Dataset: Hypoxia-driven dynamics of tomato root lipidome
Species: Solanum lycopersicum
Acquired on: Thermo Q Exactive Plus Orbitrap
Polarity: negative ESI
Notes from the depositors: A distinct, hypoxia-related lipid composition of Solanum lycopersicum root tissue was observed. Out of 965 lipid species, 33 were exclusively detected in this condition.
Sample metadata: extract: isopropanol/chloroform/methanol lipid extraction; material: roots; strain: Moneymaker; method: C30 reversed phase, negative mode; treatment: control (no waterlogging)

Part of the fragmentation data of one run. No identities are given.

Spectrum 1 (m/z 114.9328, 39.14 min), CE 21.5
114.9327:100 99.9243:85 97.9299:12 68.9943:6

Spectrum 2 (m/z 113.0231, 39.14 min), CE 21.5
68.9943:100

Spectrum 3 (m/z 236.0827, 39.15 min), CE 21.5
178.0403:100 176.0245:78 103.9189:36 236.0833:22 174.0083:21 91.9298:20 190.9284:11

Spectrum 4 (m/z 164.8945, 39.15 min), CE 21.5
164.8951:100 121.0285:12 96.9591:5 108.0215:3 62.0095:2

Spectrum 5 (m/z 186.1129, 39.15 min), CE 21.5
186.1128:100 125.0959:51 158.8921:36 142.8971:24 99.9241:4 100.9247:4 96.9994:4 126.8663:3 80.9994:3

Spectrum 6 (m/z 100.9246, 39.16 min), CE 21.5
100.9246:100 70.8769:6

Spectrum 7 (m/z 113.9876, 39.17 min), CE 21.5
97.9299:100 68.9943:89 69.9976:71 113.9875:23 72.0360:5 111.8445:5

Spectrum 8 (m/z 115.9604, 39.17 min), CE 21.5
99.9244:100 70.8776:10 115.9602:5

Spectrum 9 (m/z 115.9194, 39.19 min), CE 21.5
115.9194:100 99.9244:12

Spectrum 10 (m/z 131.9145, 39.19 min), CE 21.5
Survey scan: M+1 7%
115.9194:100 99.9243:8 100.9323:7

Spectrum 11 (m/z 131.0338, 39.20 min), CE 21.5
113.9249:100 99.9244:33 87.0437:21 85.0643:10 131.0335:8 98.9377:5 93.0565:3

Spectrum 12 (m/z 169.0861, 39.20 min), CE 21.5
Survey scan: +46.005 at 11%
125.0959:100 169.0859:43 125.0592:9 71.0488:7 97.0643:7 114.9085:6 147.0370:5 95.0194:5

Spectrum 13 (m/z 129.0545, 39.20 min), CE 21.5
84.9836:100 99.9242:91 85.0279:36 84.9371:25 129.0546:23

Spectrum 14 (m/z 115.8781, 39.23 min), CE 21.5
99.9243:100 70.6815:10

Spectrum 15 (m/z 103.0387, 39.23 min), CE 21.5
100.9245:100 57.0332:77 103.0387:54 71.0532:38 99.9245:31 71.0575:23 71.0606:21

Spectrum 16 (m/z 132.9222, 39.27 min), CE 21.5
115.9194:100 132.9222:19 100.9322:9 116.9195:4

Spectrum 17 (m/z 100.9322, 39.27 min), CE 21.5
100.9321:100 99.9244:28 100.9246:25 100.9663:1 100.9014:1

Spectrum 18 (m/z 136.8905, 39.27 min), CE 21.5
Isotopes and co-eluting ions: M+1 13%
136.8906:100 93.0332:12 79.8827:2

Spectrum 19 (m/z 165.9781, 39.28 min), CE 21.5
165.9781:100 87.8659:3

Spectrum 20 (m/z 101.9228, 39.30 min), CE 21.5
99.9244:100 101.9227:57

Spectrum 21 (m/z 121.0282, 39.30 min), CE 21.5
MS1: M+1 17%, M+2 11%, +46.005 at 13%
121.0282:100 70.8940:25 100.9247:7 55.9881:4

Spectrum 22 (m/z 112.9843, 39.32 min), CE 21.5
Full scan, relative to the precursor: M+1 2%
68.9943:100 112.9844:9

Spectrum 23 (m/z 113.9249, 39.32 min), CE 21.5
113.9249:100 97.9299:12 68.9942:9 69.9976:8 88.1214:1 80.9179:1

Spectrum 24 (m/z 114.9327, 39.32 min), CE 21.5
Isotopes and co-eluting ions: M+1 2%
114.9327:100 99.9243:75 97.9299:9 68.9942:4

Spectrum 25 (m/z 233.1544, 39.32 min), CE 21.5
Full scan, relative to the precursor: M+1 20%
233.1544:100 188.9422:4 77.0910:1 74.8906:1

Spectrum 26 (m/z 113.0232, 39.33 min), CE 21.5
68.9943:100

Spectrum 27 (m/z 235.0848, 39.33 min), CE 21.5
145.0153:100 199.8503:52 90.9321:49 103.9193:49 202.9396:39 146.9586:37 106.9269:26 119.8645:23 128.9846:22 173.0104:21

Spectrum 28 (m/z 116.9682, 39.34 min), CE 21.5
99.9244:100 100.9245:14 116.9704:5

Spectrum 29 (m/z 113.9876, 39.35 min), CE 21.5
97.9298:100 68.9943:76 69.9976:65 113.9878:14

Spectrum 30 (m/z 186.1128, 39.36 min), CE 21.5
186.1127:100 125.0958:50 158.8922:30 142.8969:16 71.0403:9 71.0360:8 99.9244:4 128.9736:4 177.8869:3 86.9938:3

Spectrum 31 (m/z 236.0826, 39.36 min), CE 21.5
178.0401:100 176.0244:82 70.9810:45 103.9188:44 174.0086:27 236.0821:27 91.9298:23 70.9850:20 87.9237:15 190.9290:15

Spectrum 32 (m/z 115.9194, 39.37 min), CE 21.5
115.9194:100 99.9244:12

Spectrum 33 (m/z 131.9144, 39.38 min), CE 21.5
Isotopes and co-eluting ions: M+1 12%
115.9194:100 99.9243:8 100.9322:6

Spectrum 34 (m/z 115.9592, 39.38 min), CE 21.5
99.9244:100

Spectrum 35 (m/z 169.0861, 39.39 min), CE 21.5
125.0959:100 169.0862:44 71.0487:8 70.0642:5

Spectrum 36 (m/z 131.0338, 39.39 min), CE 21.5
113.9249:100 99.9244:28 87.0435:19 71.0538:9 131.0337:7 71.0577:6 98.9378:5 71.0610:5 85.0644:4

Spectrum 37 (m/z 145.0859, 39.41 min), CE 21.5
115.9194:100 100.9322:78 116.9194:10 101.9324:9 99.9244:8 116.9273:5

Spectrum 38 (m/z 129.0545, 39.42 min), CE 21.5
84.9836:100 99.9244:66 85.0280:64 71.0528:50 71.0574:34 71.0606:31 129.0545:19 84.9370:17 88.9752:15

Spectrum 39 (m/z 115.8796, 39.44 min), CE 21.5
99.9244:100 70.4593:12 115.8774:5

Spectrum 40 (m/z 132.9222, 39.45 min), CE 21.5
115.9194:100 132.9222:19 100.9322:9 116.9195:4

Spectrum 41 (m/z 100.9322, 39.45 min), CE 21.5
100.9322:100 99.9244:27 100.9246:23 100.9649:1 100.9025:1 100.8967:1

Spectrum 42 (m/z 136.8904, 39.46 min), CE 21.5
136.8906:100 69.8808:19 93.0332:12

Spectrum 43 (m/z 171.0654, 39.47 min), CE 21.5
127.0751:100 171.0652:74 71.0533:64 71.0578:38 71.0609:26 87.9356:17

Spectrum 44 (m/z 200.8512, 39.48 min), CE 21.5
99.9243:100 156.8941:30 70.9472:12 112.9388:10 158.8925:7

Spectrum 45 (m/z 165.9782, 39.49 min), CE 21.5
165.9780:100 107.9261:4 99.0954:3 51.0656:3

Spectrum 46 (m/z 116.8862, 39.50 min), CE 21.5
99.9243:100 100.9244:18 116.8865:7

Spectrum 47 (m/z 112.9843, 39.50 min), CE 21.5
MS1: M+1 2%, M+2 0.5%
68.9943:100 112.9843:9

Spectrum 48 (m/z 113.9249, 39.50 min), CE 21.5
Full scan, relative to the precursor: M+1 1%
113.9249:100 97.9299:12 68.9942:9 69.9976:9

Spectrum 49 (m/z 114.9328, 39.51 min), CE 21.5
114.9328:100 99.9244:83 97.9299:10 68.9942:4

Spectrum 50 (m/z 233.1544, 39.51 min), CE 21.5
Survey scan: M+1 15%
233.1543:100 188.9423:3 135.9534:1 149.1840:1 52.9780:1

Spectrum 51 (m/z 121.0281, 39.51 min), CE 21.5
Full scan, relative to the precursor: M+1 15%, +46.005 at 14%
121.0282:100 70.2974:31 70.2933:10 70.2916:5 63.4820:4

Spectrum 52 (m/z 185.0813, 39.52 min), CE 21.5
156.8938:100 140.8987:74 141.0910:55 185.0816:39 125.0960:15 99.9245:10 116.9275:7 123.0802:6 134.9166:6 121.1123:6

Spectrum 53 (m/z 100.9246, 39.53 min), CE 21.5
100.9246:100 70.8798:4 83.9294:2

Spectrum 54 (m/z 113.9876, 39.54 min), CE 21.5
97.9300:100 69.9976:66 68.9942:60 113.9874:11

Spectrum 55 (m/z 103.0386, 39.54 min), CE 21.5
100.9246:100 57.0331:87 103.0389:42 99.9246:29 59.0488:19

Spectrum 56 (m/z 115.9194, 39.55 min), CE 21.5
115.9194:100 99.9244:11

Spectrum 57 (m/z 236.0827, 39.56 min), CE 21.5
178.0399:100 176.0240:77 103.9188:44 91.9300:28 174.0097:24 236.0853:23 190.9277:17 145.9295:17 87.9235:14 90.9476:12

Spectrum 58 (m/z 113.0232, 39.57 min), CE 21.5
68.9943:100

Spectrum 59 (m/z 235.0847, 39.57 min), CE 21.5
145.0157:100 199.8506:70 146.9588:65 90.9325:39 103.9188:34 176.0254:30 178.0400:29 106.9274:29 202.9403:28 108.9325:23

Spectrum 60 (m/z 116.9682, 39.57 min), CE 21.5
99.9244:100 100.9245:16 116.9693:7 71.0526:6

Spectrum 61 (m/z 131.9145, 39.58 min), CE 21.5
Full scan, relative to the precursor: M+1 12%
115.9194:100 99.9243:8 100.9320:6

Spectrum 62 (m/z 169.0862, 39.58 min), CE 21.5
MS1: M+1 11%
125.0959:100 169.0860:41 71.0488:6 97.0642:5 81.0332:4

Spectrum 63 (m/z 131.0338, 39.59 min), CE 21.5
113.9250:100 99.9244:25 87.0437:18 70.8798:10 98.9377:7 85.0646:7 131.0342:6 113.0233:3

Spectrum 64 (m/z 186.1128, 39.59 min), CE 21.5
186.1127:100 125.0959:46 158.8920:26 142.8970:12 169.0878:4 67.0088:4

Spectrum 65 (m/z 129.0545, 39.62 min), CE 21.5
99.9245:100 84.9836:94 129.0544:36 85.0279:23 84.9377:19 105.1101:17 77.9936:16

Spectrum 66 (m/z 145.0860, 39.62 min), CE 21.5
115.9194:100 100.9322:73 116.9194:8 101.9325:8 99.9244:6 116.9273:6

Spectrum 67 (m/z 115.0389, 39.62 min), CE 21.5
99.9244:100 97.9299:10 68.9942:4

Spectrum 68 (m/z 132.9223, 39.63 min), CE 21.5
115.9194:100 132.9223:18 100.9323:9 116.9194:4

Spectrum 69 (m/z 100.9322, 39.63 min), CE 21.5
100.9322:100 99.9244:24 100.9247:21 100.8996:1 100.9673:1

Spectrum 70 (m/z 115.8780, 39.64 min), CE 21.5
99.9244:100 115.8802:6

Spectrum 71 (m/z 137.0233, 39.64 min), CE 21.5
93.0332:100 137.0232:81 108.0207:13 52.0471:9

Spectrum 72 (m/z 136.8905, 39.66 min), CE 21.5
136.8906:100 69.9671:12 93.0331:10 69.9628:4 51.0497:2

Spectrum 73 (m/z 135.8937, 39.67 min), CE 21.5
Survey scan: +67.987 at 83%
135.8936:100 70.8922:23 99.9245:8

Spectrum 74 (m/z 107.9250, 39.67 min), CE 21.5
90.9220:100 107.9248:65 71.0522:52 71.0570:42 71.0602:30

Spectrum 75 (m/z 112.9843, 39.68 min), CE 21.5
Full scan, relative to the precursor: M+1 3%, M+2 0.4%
68.9943:100 112.9843:8

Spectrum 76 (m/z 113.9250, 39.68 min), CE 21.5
113.9249:100 97.9299:13 69.9976:11 68.9943:10 87.9610:1 52.0208:1

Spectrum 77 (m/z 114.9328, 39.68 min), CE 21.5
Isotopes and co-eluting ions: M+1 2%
114.9327:100 99.9244:80 97.9298:10 68.9942:4

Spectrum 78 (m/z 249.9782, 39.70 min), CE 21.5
204.9793:100 103.9187:94 53.0074:67

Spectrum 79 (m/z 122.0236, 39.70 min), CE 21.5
122.0233:100 70.7148:91 94.0282:50 70.7188:27 77.8643:16 92.4202:13

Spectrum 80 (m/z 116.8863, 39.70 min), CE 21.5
99.9244:100 100.9245:20 116.8870:6

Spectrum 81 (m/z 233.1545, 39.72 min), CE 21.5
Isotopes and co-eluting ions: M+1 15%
233.1544:100 70.9104:5 188.9412:3 70.9064:2 83.0485:1

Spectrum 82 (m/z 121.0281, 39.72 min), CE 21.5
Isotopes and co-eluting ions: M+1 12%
121.0282:100 70.8950:26 54.0410:4 80.9404:4 84.8939:4

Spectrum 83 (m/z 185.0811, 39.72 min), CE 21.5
156.8939:100 140.8987:79 141.0907:44 185.0807:33 99.9244:22 125.0961:13 150.0371:8 56.9895:7

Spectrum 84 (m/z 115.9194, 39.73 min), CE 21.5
115.9194:100 99.9244:11

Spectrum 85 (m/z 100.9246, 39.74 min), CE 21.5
100.9247:100 70.0642:9

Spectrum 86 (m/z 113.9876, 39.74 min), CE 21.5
97.9299:100 68.9942:95 69.9976:83 70.0310:46 113.9877:14 60.9427:6

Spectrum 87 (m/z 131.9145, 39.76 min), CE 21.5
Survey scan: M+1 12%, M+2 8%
115.9194:100 100.9322:7 99.9243:6

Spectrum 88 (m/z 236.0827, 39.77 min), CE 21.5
178.0402:100 176.0243:89 70.9835:44 103.9188:33 174.0089:32 236.0835:25 190.9274:17 70.9793:17 87.9238:17 91.9300:14

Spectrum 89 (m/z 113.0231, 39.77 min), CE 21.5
68.9943:100

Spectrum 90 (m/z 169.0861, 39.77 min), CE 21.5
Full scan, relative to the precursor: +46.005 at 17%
125.0959:100 169.0862:48 71.0006:31 125.0592:8 52.9626:7 70.9974:6 71.0485:5

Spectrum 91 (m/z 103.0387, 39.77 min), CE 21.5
100.9245:100 57.0331:62 103.0387:49 99.9242:41

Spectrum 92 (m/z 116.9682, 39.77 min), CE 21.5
99.9244:100 100.9245:16 116.9697:6

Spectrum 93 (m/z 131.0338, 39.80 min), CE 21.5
113.9249:100 99.9244:28 87.0437:20 131.0338:10 98.9379:7 85.0644:6

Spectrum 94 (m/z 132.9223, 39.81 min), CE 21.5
115.9194:100 132.9222:18 100.9322:11 116.9197:4

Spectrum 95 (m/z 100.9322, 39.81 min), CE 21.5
100.9322:100 99.9244:28 100.9246:23 100.9639:1 100.8971:1

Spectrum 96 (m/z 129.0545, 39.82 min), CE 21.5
99.9244:100 84.9836:99 85.0280:49 129.0547:22 97.9295:19 124.9507:17 56.9524:14

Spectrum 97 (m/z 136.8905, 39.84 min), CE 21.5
136.8905:100 93.0331:13 109.0279:2 88.0476:2 55.9837:2

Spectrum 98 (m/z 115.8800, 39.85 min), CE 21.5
99.9243:100 70.0374:14 115.8795:5

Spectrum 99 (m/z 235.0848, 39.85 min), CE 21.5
199.8501:100 145.0158:76 146.9584:75 106.9270:63 103.9189:48 90.9321:41 52.9849:31 168.9565:29 50.9586:28

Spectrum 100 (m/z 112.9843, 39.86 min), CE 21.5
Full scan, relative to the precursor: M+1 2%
68.9943:100 112.9843:10

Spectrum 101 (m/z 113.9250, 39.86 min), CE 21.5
113.9249:100 97.9299:11 68.9942:10 69.9976:8 80.0334:1 99.0343:1

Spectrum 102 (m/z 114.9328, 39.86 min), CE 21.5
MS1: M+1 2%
114.9328:100 99.9243:83 97.9300:9 68.9942:3

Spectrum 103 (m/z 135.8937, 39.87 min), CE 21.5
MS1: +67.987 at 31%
135.8934:100 70.9116:32 99.9243:12 55.9995:5

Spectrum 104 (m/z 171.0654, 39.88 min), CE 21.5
127.0754:100 171.0650:62 52.9831:14

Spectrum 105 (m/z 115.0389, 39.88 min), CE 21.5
99.9243:100 97.9300:9 68.9941:4 71.0542:3

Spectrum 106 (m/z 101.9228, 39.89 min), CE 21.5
99.9244:100 101.9227:55

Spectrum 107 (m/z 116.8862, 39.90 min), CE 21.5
99.9244:100 100.9246:13 116.8876:6

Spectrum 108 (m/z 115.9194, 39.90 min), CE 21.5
115.9194:100 99.9244:11

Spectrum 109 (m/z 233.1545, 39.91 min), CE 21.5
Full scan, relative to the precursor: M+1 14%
233.1543:100 188.9411:2 83.0487:1 202.1669:1 200.8676:1 130.9537:1

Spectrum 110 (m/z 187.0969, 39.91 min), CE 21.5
187.0969:100 125.0958:42 159.8930:20 158.8920:18 143.8978:13 142.8971:13 115.9195:4 99.9243:3 158.9034:3 158.1706:2

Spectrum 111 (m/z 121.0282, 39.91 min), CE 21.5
121.0282:100 94.0287:7 78.0989:5 52.9810:5

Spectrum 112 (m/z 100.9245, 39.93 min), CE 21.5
100.9321:100 99.9243:29 100.9246:25 100.9654:1 100.9023:1

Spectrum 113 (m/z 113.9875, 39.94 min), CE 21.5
97.9299:100 68.9942:86 69.9977:73 71.0355:14 113.9875:10 71.0396:8 105.0212:5 79.9571:5

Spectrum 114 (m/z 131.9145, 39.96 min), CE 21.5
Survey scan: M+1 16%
115.9194:100 100.9322:7 99.9244:6

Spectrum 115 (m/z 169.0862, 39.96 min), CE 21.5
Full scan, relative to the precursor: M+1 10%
125.0959:100 70.0321:37 169.0860:31 71.0487:8 125.0597:7 70.0280:7 85.0597:5

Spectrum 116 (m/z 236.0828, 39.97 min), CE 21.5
178.0400:100 176.0243:88 103.9189:42 70.9799:35 91.9298:33 70.9840:27 145.9293:25 236.0836:23 174.0087:19 195.9862:12

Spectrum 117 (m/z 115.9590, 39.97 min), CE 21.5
99.9244:100 70.9433:9 115.9586:5

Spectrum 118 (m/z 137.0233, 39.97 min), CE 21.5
93.0332:100 137.0232:99 56.9474:15
